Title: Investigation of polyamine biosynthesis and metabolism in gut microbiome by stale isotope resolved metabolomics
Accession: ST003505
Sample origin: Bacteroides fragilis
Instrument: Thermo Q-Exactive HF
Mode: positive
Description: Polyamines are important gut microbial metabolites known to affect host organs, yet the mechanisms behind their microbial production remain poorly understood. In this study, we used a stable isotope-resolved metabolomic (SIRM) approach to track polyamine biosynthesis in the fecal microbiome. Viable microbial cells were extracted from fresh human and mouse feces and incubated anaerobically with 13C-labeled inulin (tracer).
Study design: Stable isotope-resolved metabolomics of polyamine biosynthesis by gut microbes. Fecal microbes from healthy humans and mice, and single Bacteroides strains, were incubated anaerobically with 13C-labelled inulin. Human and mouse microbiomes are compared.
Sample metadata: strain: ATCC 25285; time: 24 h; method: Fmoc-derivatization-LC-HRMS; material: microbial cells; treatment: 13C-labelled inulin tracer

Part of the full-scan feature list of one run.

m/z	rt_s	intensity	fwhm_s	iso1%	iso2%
85.040	806	1.1e6	7	-	-
255.268	807	1.1e6	13	-	-
374.154	808	2.6e6	10	26	-
418.144	808	7.3e6	10	24	5
124.087	808	4.2e6	2	-	-
240.066	808	2.1e6	11	-	-
196.076	810	5.1e6	12	15	-
180.081	810	1.0e6	11	-	-
85.077	811	8.1e6	2	5	-
614.384	811	3.8e6	12	-	-
110.072	811	3.5e6	8	-	-
103.087	811	1.2e6	10	-	-
149.029	812	8.0e5	5	-	-
83.061	812	6.7e6	7	3	-
436.342	814	3.9e6	23	-	-
440.756	814	9.5e5	6	-	-
434.326	814	9.1e5	11	-	-
192.124	814	8.6e5	5	-	-
82.990	815	1.2e6	7	-	-
138.103	815	8.9e5	16	-	-
418.244	815	2.1e6	21	-	-
121.029	816	8.0e6	18	-	-
113.133	816	6.2e6	20	-	-
101.071	816	2.0e6	14	-	-
99.056	816	1.6e6	10	-	-
307.227	816	1.3e6	11	-	-
98.072	816	1.2e6	12	-	-
368.389	816	8.4e5	11	-	-
190.050	817	4.1e6	19	12	-
613.382	817	3.7e6	20	105	-
123.079	817	3.5e6	9	-	-
614.884	817	2.5e6	18	46	-
283.657	817	2.2e6	8	-	-
390.300	817	2.2e6	10	-	-
122.071	817	1.9e6	8	-	-
431.238	817	1.9e6	22	-	-
81.045	817	1.8e6	10	-	-
97.819	817	1.7e6	24	-	-
454.293	817	1.5e6	5	-	-
97.821	817	1.4e6	23	-	-
393.535	817	1.4e6	9	-	-
352.227	817	1.3e6	6	-	-
389.052	817	1.2e6	10	-	-
113.071	817	1.2e6	5	-	-
589.515	817	1.2e6	5	-	-
85.040	817	1.1e6	9	-	-
82.053	817	8.0e5	5	-	-
280.162	817	7.8e6	19	10	-
111.092	817	2.8e6	3	-	-
97.076	817	2.7e6	9	-	-
163.098	817	2.6e6	4	-	-
153.114	817	1.9e6	8	-	-
588.511	817	1.8e6	6	-	-
262.152	817	1.7e6	18	-	-
82.533	817	1.6e6	17	-	-
151.098	817	1.5e6	8	-	-
136.087	817	1.3e6	7	-	-
621.310	817	9.7e5	17	-	-
134.060	817	9.6e5	14	-	-
126.103	818	3.8e6	8	-	-
87.092	818	3.3e6	8	-	-
112.087	818	2.9e6	9	-	-
128.118	818	2.5e6	2	-	-
155.129	818	1.2e6	6	-	-
82.990	818	1.1e6	6	-	-
167.129	818	9.8e5	6	-	-
165.114	818	9.7e5	9	-	-
605.396	818	8.4e5	8	94	-
280.911	818	2.0e6	8	-	-
559.382	818	1.9e6	8	102	-
439.757	818	1.6e6	6	-	-
437.345	818	1.5e6	18	-	-
198.185	818	1.5e6	12	-	-
174.149	818	9.3e5	9	-	-
363.741	818	8.6e5	11	-	-
460.335	819	1.0e6	12	-	-
391.338	819	1.0e6	3	-	-
82.535	819	8.9e5	6	-	-
213.204	819	8.4e5	8	-	-
430.243	819	6.4e6	21	-	-
247.242	819	5.4e6	12	-	-
615.383	819	2.1e6	4	-	-
226.217	819	1.6e6	9	-	-
212.201	819	1.6e6	10	-	-
391.237	819	1.2e6	9	-	-
118.065	819	1.1e6	13	-	-
240.232	819	1.0e6	14	-	-
452.267	819	1.0e6	8	-	-
476.358	820	6.8e6	12	41	-
558.880	820	1.9e6	10	-	-
213.209	820	1.1e6	13	-	-
184.170	820	9.5e5	12	-	-
166.701	820	9.4e5	14	-	-
281.950	821	2.1e6	4	-	-
151.028	821	1.5e6	18	-	-
390.749	821	1.0e6	2	-	-
282.255	821	4.4e6	10	-	-
459.332	821	3.1e6	10	-	-
339.289	821	2.7e6	11	-	-
391.245	821	2.1e6	16	-	-
399.310	821	1.7e6	12	-	-
282.604	821	1.6e6	3	-	-
248.245	821	1.4e6	13	-	-
560.382	821	9.4e5	6	-	-
170.154	821	8.9e5	9	-	-
409.757	821	8.1e5	10	-	-
304.869	822	1.9e6	7	-	-
497.288	822	3.8e6	12	40	-
391.308	822	3.8e6	16	-	-
282.245	822	1.2e6	8	-	-
583.382	822	1.1e6	11	-	-
356.316	822	1.1e6	24	-	-
389.746	822	9.1e5	9	-	-
282.308	823	2.5e6	9	-	-
304.874	823	2.5e6	3	-	-
391.332	823	1.2e6	8	-	-
282.318	823	1.1e6	4	-	-
340.292	823	9.0e5	6	-	-
149.016	823	1.6e6	3	-	-
282.548	823	1.5e6	8	-	-
332.287	824	4.8e6	11	-	-
314.277	824	4.2e6	11	14	-
584.884	824	1.5e6	9	77	-
448.321	824	9.0e5	9	-	-
391.723	824	8.2e5	8	-	-
389.244	825	1.2e6	9	-	-
353.266	825	8.6e5	5	-	-
549.266	826	3.9e6	4	20	-
570.244	826	3.0e6	9	-	-
325.191	826	2.7e6	2	-	-
112.087	826	2.2e6	2	-	-
555.225	826	2.1e6	4	-	-
351.170	826	1.8e6	3	-	-
585.215	826	1.5e6	11	-	-
556.227	826	1.4e6	2	-	-
129.102	826	1.3e6	3	-	-
244.227	826	9.1e5	8	-	-
192.124	826	8.9e5	13	-	-
531.408	826	4.2e6	26	39	-
239.237	826	2.9e6	13	-	-
111.020	826	2.6e6	8	-	-
584.383	826	2.1e6	13	-	-
388.244	826	1.6e6	12	44	-
418.746	826	1.4e6	19	-	-
523.472	826	1.4e6	27	44	-
149.017	826	1.3e6	7	-	-
297.279	826	1.2e6	16	-	-
554.384	826	1.1e6	7	-	-
466.295	826	1.0e6	5	-	-
299.258	826	9.5e5	27	-	-
333.290	826	8.6e5	10	-	-
432.254	827	1.5e6	6	-	-
553.388	827	1.4e6	13	-	-
748.592	827	1.3e6	8	-	-
749.596	827	1.1e6	6	-	-
358.244	827	8.6e5	9	-	-
99.056	828	1.7e6	4	-	-
304.873	828	1.3e6	5	-	-
282.250	828	1.0e6	5	-	-
359.244	828	8.6e5	5	-	-
235.132	828	9.1e5	8	-	-
85.077	829	7.4e6	3	-	-
83.061	829	6.1e6	4	-	-
81.045	829	2.8e6	2	-	-
568.566	831	5.0e6	14	36	10
371.316	831	1.0e6	16	-	-
83.061	832	5.9e6	2	-	-
98.512	832	2.2e6	4	-	-
85.040	832	1.3e6	7	-	-
111.092	833	2.7e6	8	-	-
165.113	833	1.1e6	4	-	-
155.129	833	1.0e6	7	-	-
149.082	833	9.0e5	11	-	-
582.473	834	1.7e6	15	46	-
376.319	834	1.4e6	23	30	-
270.279	834	1.0e6	10	-	-
444.251	834	8.0e5	10	-	-
81.045	835	2.8e6	3	-	-
99.056	835	1.9e6	7	-	-
82.053	835	1.5e6	10	-	-
200.201	837	6.0e6	10	13	-
427.252	837	2.2e6	23	36	-
422.269	837	1.6e6	10	34	-
354.336	838	5.6e6	15	25	-
336.326	839	5.0e6	15	24	-
295.227	839	2.5e6	10	24	-
509.345	839	1.4e6	17	35	-
81.045	839	5.4e6	2	-	-
87.092	839	2.7e6	2	-	-
140.082	839	2.7e6	2	6	-
85.040	839	2.5e6	2	-	-
97.076	839	2.5e6	15	-	-
163.098	839	2.2e6	2	-	-
113.071	839	2.1e6	2	-	-
101.071	839	2.1e6	13	-	-
128.118	839	1.7e6	2	-	-
98.072	839	1.1e6	7	-	-
99.092	839	1.1e6	2	-	-
179.092	839	1.0e6	2	-	-
389.154	840	6.3e6	8	32	5
